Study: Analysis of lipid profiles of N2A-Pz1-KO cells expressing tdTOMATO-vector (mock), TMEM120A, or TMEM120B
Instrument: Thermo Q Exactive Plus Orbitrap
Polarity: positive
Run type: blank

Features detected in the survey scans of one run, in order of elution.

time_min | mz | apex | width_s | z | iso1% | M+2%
12.74 | 475.9456 | 1.4e4 | 8 | - | - | -
12.74 | 424.4142 | 2.6e4 | 11 | - | - | -
12.74 | 583.9206 | 1.4e4 | 27 | - | - | -
12.75 | 367.2262 | 3.9e4 | 10 | - | - | -
12.75 | 571.4680 | 3.4e4 | 9 | - | - | -
12.75 | 456.4040 | 1.5e4 | 13 | - | - | -
12.75 | 392.2272 | 1.4e4 | 6 | - | - | -
12.76 | 564.9172 | 1.5e4 | 4 | - | - | -
12.77 | 421.3647 | 1.4e4 | 12 | - | - | -
12.78 | 407.3877 | 5.1e4 | 16 | - | - | -
12.78 | 568.3555 | 3.8e4 | 10 | - | - | -
12.78 | 744.2595 | 3.5e4 | 11 | 1 | 53 | -
12.79 | 385.4146 | 4.7e4 | 12 | - | - | -
12.79 | 363.3419 | 3.0e4 | 10 | - | - | -
12.79 | 508.5083 | 2.4e4 | 19 | - | - | -
12.79 | 379.3562 | 1.5e4 | 4 | - | - | -
12.79 | 454.4249 | 1.3e4 | 3 | - | - | -
12.80 | 352.3568 | 3.7e4 | 12 | - | - | -
12.80 | 829.5827 | 3.3e4 | 10 | 1 | 47 | -
12.80 | 730.5818 | 1.6e4 | 9 | - | - | -
12.80 | 427.4616 | 1.4e4 | 9 | - | - | -
12.80 | 342.3635 | 1.4e4 | 8 | - | - | -
12.81 | 614.4830 | 1.9e4 | 99 | - | - | -
12.81 | 531.3650 | 1.5e4 | 11 | - | - | -
12.81 | 526.4097 | 4.4e4 | 11 | 1 | 31 | -
12.81 | 678.0358 | 1.8e4 | 43 | - | - | -
12.81 | 573.3097 | 1.4e4 | 6 | - | - | -
12.82 | 398.3986 | 4.3e4 | 26 | - | - | -
12.82 | 446.4196 | 2.1e4 | 20 | - | - | -
12.82 | 521.1634 | 1.5e4 | 9 | - | - | -
12.82 | 548.6123 | 1.5e4 | 9 | - | - | -
12.82 | 436.2395 | 1.3e4 | 21 | - | - | -
12.83 | 642.4932 | 2.7e4 | 15 | - | - | -
12.83 | 389.3575 | 2.6e4 | 14 | - | - | -
12.83 | 569.3582 | 1.8e4 | 7 | - | - | -
12.83 | 596.3855 | 1.8e4 | 11 | - | - | -
12.83 | 538.8810 | 1.3e4 | 2 | - | - | -
12.84 | 453.4771 | 2.5e4 | 11 | - | - | -
12.84 | 302.1956 | 1.4e4 | 11 | - | - | -
12.85 | 806.5067 | 2.3e4 | 11 | 1 | 65 | -
12.85 | 437.3595 | 1.8e4 | 17 | - | - | -
12.85 | 322.2582 | 1.6e4 | 30 | - | - | -
12.85 | 414.3654 | 1.3e4 | 4 | - | - | -
12.86 | 640.4391 | 1.5e4 | 6 | - | - | -
12.86 | 397.3671 | 1.3e4 | 5 | - | - | -
12.87 | 536.6122 | 3.2e4 | 16 | - | - | -
12.87 | 416.4457 | 2.3e4 | 12 | - | - | -
12.87 | 422.4045 | 1.8e4 | 7 | - | - | -
12.87 | 570.4360 | 1.7e4 | 10 | - | - | -
12.87 | 417.3698 | 2.2e4 | 20 | - | - | -
12.87 | 414.3572 | 1.5e4 | 18 | - | - | -
12.88 | 1072.3635 | 1.6e4 | 5 | - | - | -
12.88 | 1030.3167 | 1.3e4 | 2 | - | - | -
12.89 | 762.1971 | 4.2e4 | 13 | - | - | -
12.89 | 1028.3175 | 3.9e4 | 10 | - | - | -
12.89 | 435.3439 | 3.4e4 | 34 | - | - | -
12.89 | 380.2537 | 1.5e4 | 4 | - | - | -
12.89 | 433.3645 | 1.5e4 | 15 | - | - | -
12.90 | 1068.3656 | 4.6e4 | 9 | - | - | -
12.90 | 464.1428 | 1.7e4 | 8 | - | - | -
12.90 | 426.2629 | 1.6e4 | 33 | - | - | -
12.91 | 411.4302 | 5.3e4 | 17 | 1 | 39 | -
12.91 | 323.3302 | 2.4e4 | 41 | - | - | -
12.91 | 452.3211 | 1.9e4 | 16 | - | - | -
12.91 | 579.9261 | 1.8e4 | 6 | - | - | -
12.91 | 365.3406 | 1.5e4 | 4 | - | - | -
12.92 | 1026.3185 | 5.2e4 | 11 | 1 | 83 | -
12.92 | 454.3883 | 4.9e4 | 11 | - | - | -
12.92 | 421.4010 | 4.4e4 | 14 | - | - | -
12.92 | 501.4701 | 1.9e4 | 13 | - | - | -
12.92 | 414.4300 | 1.7e4 | 16 | - | - | -
12.92 | 502.4822 | 1.6e4 | 11 | - | - | -
12.92 | 338.2896 | 1.4e4 | 4 | - | - | -
12.93 | 1069.3662 | 4.8e4 | 10 | 1 | 77 | 65
12.93 | 384.3253 | 2.7e4 | 32 | - | - | -
12.93 | 419.3851 | 2.6e4 | 17 | - | - | -
12.93 | 315.2524 | 2.1e4 | 15 | - | - | -
12.93 | 332.2917 | 1.5e4 | 4 | - | - | -
12.93 | 456.4039 | 1.4e4 | 6 | - | - | -
12.93 | 309.3145 | 1.3e4 | 3 | - | - | -
12.93 | 438.3935 | 3.7e4 | 11 | - | - | -
12.93 | 638.6072 | 2.6e4 | 11 | - | - | -
12.93 | 430.4247 | 2.6e4 | 34 | - | - | -
12.93 | 1029.3171 | 2.4e4 | 11 | - | - | -
12.93 | 368.3598 | 1.8e4 | 11 | - | - | -
12.93 | 377.3772 | 1.6e4 | 11 | - | - | -
12.93 | 422.2891 | 1.4e4 | 13 | - | - | -
12.93 | 441.4490 | 1.3e4 | 5 | - | - | -
12.94 | 449.3956 | 3.4e4 | 21 | - | - | -
12.94 | 484.4355 | 2.3e4 | 14 | - | - | -
12.94 | 380.3364 | 2.1e4 | 59 | - | - | -
12.94 | 445.1195 | 1.5e4 | 9 | - | - | -
12.95 | 430.4612 | 5.6e4 | 11 | 1 | 30 | -
12.95 | 702.2307 | 5.3e4 | 10 | - | - | -
12.95 | 436.4200 | 3.9e4 | 13 | - | - | -
12.95 | 668.6178 | 2.3e4 | 16 | - | - | -
12.95 | 763.1975 | 2.2e4 | 12 | - | - | -
12.95 | 463.1451 | 1.9e4 | 11 | - | - | -
12.95 | 463.3752 | 1.5e4 | 8 | - | - | -
12.96 | 343.2947 | 1.8e4 | 42 | - | - | -
12.96 | 576.4227 | 1.8e4 | 6 | - | - | -
12.96 | 426.3936 | 1.7e4 | 25 | - | - | -
12.96 | 314.3411 | 1.3e4 | 8 | - | - | -
12.97 | 590.4382 | 2.2e4 | 8 | - | - | -
12.97 | 446.4106 | 1.6e4 | 9 | - | - | -
12.98 | 444.4404 | 5.4e4 | 19 | 1 | 30 | -
12.98 | 435.3803 | 3.1e4 | 26 | - | - | -
12.98 | 450.3635 | 3.0e4 | 12 | - | - | -
12.98 | 567.9141 | 2.3e4 | 32 | - | - | -
12.98 | 703.2304 | 2.3e4 | 9 | - | - | -
12.98 | 365.1048 | 1.9e4 | 69 | - | - | -
12.98 | 441.2826 | 1.7e4 | 26 | - | - | -
12.98 | 572.4877 | 1.6e4 | 7 | - | - | -
12.99 | 337.3459 | 4.3e4 | 22 | - | - | -
12.99 | 618.5116 | 3.9e4 | 10 | 1 | 37 | -
12.99 | 558.4721 | 1.8e4 | 10 | - | - | -
12.99 | 416.1092 | 1.5e4 | 10 | - | - | -
12.99 | 358.3310 | 1.3e4 | 7 | - | - | -
13.00 | 460.4352 | 3.0e4 | 14 | - | - | -
13.00 | 425.3982 | 2.4e4 | 38 | - | - | -
13.00 | 496.4718 | 1.6e4 | 8 | - | - | -
13.00 | 429.3841 | 1.6e4 | 11 | - | - | -
13.00 | 590.9482 | 1.4e4 | 18 | - | - | -
13.00 | 413.3619 | 4.1e4 | 46 | 1 | 36 | -
13.00 | 326.2321 | 1.4e4 | 26 | - | - | -
13.01 | 632.5272 | 3.4e4 | 12 | - | - | -
13.01 | 740.5450 | 1.9e4 | 8 | - | - | -
13.01 | 302.1957 | 1.5e4 | 38 | - | - | -
13.01 | 351.3040 | 1.5e4 | 5 | - | - | -
13.01 | 564.9167 | 1.4e4 | 6 | - | - | -
13.01 | 373.2729 | 1.3e4 | 3 | - | - | -
13.03 | 395.3877 | 5.4e4 | 60 | 1 | 30 | -
13.03 | 427.4332 | 2.3e4 | 15 | - | - | -
13.03 | 428.4455 | 1.7e4 | 18 | - | - | -
13.03 | 436.2393 | 1.5e4 | 10 | - | - | -
13.03 | 537.4609 | 1.4e4 | 7 | - | - | -
13.03 | 337.3288 | 1.4e4 | 21 | - | - | -
13.04 | 513.4702 | 4.9e4 | 19 | - | - | -
13.04 | 553.3891 | 3.1e4 | 13 | - | - | -
13.04 | 670.4667 | 1.9e4 | 11 | - | - | -
13.04 | 311.3131 | 1.6e4 | 18 | - | - | -
13.04 | 402.3725 | 1.6e4 | 21 | - | - | -
13.04 | 551.4766 | 1.6e4 | 4 | - | - | -
13.04 | 374.3622 | 1.6e4 | 34 | - | - | -
13.04 | 483.4960 | 1.4e4 | 8 | - | - | -
13.05 | 498.4510 | 2.8e4 | 23 | - | - | -
13.05 | 433.4011 | 2.2e4 | 25 | - | - | -
13.05 | 868.2620 | 1.8e4 | 11 | - | - | -
13.05 | 422.3834 | 1.8e4 | 96 | - | - | -
13.05 | 584.4727 | 1.7e4 | 27 | - | - | -
13.05 | 379.3564 | 1.3e4 | 5 | - | - | -
13.06 | 307.1899 | 3.5e4 | 13 | - | - | -
13.06 | 404.2353 | 2.0e4 | 25 | - | - | -
13.06 | 611.9519 | 1.7e4 | 15 | - | - | -
13.06 | 442.3369 | 1.4e4 | 7 | - | - | -
13.06 | 373.2191 | 1.4e4 | 5 | - | - | -
13.06 | 496.5081 | 5.1e4 | 18 | 1 | 36 | -
13.06 | 384.3546 | 3.0e4 | 10 | - | - | -
13.06 | 471.4232 | 1.9e4 | 16 | - | - | -
13.06 | 524.4304 | 1.8e4 | 10 | - | - | -
13.06 | 485.3021 | 1.5e4 | 8 | - | - | -
13.07 | 369.3357 | 4.4e4 | 12 | - | - | -
13.07 | 405.3332 | 2.2e4 | 25 | - | - | -
13.07 | 684.3952 | 1.7e4 | 11 | - | - | -
13.07 | 490.2640 | 1.6e4 | 5 | - | - | -
13.08 | 456.4404 | 2.3e4 | 96 | - | - | -
13.08 | 376.2971 | 1.5e4 | 8 | - | - | -
13.09 | 498.4874 | 2.0e4 | 34 | - | - | -
13.09 | 422.3680 | 1.8e4 | 8 | - | - | -
13.09 | 426.2631 | 1.5e4 | 30 | - | - | -
13.09 | 322.2582 | 1.4e4 | 6 | - | - | -
13.10 | 552.6345 | 5.4e4 | 16 | - | - | -
13.10 | 527.4859 | 3.3e4 | 16 | - | - | -
13.10 | 393.4083 | 2.0e4 | 27 | - | - | -
13.10 | 564.4268 | 1.9e4 | 25 | - | - | -
13.10 | 484.4354 | 1.6e4 | 6 | - | - | -
13.10 | 367.3353 | 1.6e4 | 16 | - | - | -
13.11 | 470.4198 | 5.6e4 | 21 | - | - | -
13.11 | 510.5239 | 4.7e4 | 20 | - | - | -
13.11 | 867.2636 | 3.7e4 | 10 | - | - | -
13.11 | 618.9795 | 1.6e4 | 7 | - | - | -
13.11 | 370.3310 | 1.6e4 | 10 | - | - | -
13.11 | 330.2997 | 1.3e4 | 8 | - | - | -
13.11 | 310.2007 | 1.3e4 | 4 | - | - | -
13.12 | 355.2835 | 1.8e4 | 65 | - | - | -
13.12 | 318.2633 | 1.6e4 | 6 | - | - | -
13.12 | 357.3145 | 1.6e4 | 30 | - | - | -
13.12 | 593.9052 | 1.3e4 | 5 | - | - | -
13.13 | 421.3645 | 5.1e4 | 13 | - | - | -
13.13 | 431.3848 | 2.3e4 | 26 | - | - | -
13.13 | 517.4289 | 1.9e4 | 25 | - | - | -
13.13 | 410.3470 | 1.5e4 | 6 | - | - | -
13.13 | 818.2782 | 3.0e4 | 10 | 1 | 62 | 46
13.13 | 562.4822 | 2.9e4 | 18 | - | - | -
13.13 | 354.3724 | 2.3e4 | 11 | - | - | -
13.14 | 442.3157 | 2.1e4 | 12 | - | - | -
13.14 | 567.9134 | 1.7e4 | 7 | - | - | -
13.14 | 511.5273 | 1.6e4 | 6 | - | - | -
13.14 | 638.4980 | 1.6e4 | 14 | - | - | -
13.15 | 495.2686 | 3.1e4 | 8 | - | - | -
